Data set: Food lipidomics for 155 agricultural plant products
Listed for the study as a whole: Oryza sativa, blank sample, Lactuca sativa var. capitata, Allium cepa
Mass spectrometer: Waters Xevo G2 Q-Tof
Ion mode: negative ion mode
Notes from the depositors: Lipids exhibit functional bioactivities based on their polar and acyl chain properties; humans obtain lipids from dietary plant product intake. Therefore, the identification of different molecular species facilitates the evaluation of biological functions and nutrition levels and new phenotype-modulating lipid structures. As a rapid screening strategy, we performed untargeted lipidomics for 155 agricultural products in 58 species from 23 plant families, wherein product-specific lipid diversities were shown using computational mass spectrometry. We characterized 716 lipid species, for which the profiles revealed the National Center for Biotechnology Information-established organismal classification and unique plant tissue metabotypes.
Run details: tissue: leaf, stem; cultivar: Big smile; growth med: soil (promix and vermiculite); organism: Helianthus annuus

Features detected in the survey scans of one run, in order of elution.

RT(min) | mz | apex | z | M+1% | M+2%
9.66 | 231.9315 | 2.1e2 | - | - | -
9.67 | 938.5486 | 2.1e2 | - | - | -
9.68 | 870.6290 | 2.5e2 | - | - | -
9.68 | 1003.8407 | 4.3e2 | - | - | -
9.68 | 320.7211 | 2.2e2 | - | - | -
9.68 | 110.0429 | 2.1e2 | - | - | -
9.69 | 674.4724 | 4.4e2 | - | - | -
9.69 | 197.8107 | 3.0e2 | - | - | -
9.69 | 757.4506 | 2.0e2 | - | - | -
9.69 | 130.0414 | 2.0e2 | - | - | -
9.69 | 672.4587 | 6.3e2 | - | - | -
9.70 | 1003.8265 | 6.5e2 | - | - | -
9.70 | 670.4310 | 2.9e2 | - | - | -
9.70 | 320.7169 | 2.7e2 | - | - | -
9.70 | 938.5339 | 2.5e2 | - | - | -
9.70 | 734.4704 | 2.3e2 | - | - | -
9.70 | 106.0383 | 2.2e2 | - | - | -
9.71 | 691.4460 | 3.3e2 | - | - | -
9.72 | 180.8398 | 6.9e2 | - | - | -
9.72 | 734.4510 | 2.3e2 | - | - | -
9.72 | 697.4798 | 6.2e2 | - | - | -
9.72 | 673.4696 | 4.9e2 | - | - | -
9.72 | 756.4533 | 3.6e2 | - | - | -
9.72 | 699.5014 | 1.6e2 | - | - | -
9.73 | 187.9421 | 3.8e2 | - | - | -
9.74 | 123.0195 | 2.1e2 | - | - | -
9.74 | 123.0557 | 1.7e2 | - | - | -
9.74 | 937.5170 | 2.4e2 | - | - | -
9.75 | 696.4623 | 7.6e2 | - | - | -
9.75 | 142.8823 | 3.3e2 | - | - | -
9.75 | 134.0347 | 1.9e2 | - | - | -
9.75 | 1002.8184 | 5.8e2 | - | - | -
9.76 | 158.9761 | 7.1e2 | - | - | -
9.76 | 318.7228 | 1.7e2 | - | - | -
9.77 | 692.4390 | 3.2e2 | - | - | -
9.77 | 951.5197 | 2.5e2 | - | - | -
9.77 | 937.5354 | 2.3e2 | - | - | -
9.77 | 769.4270 | 1.6e2 | - | - | -
9.77 | 123.0599 | 2.2e2 | - | - | -
9.78 | 182.8396 | 1.7e2 | - | - | -
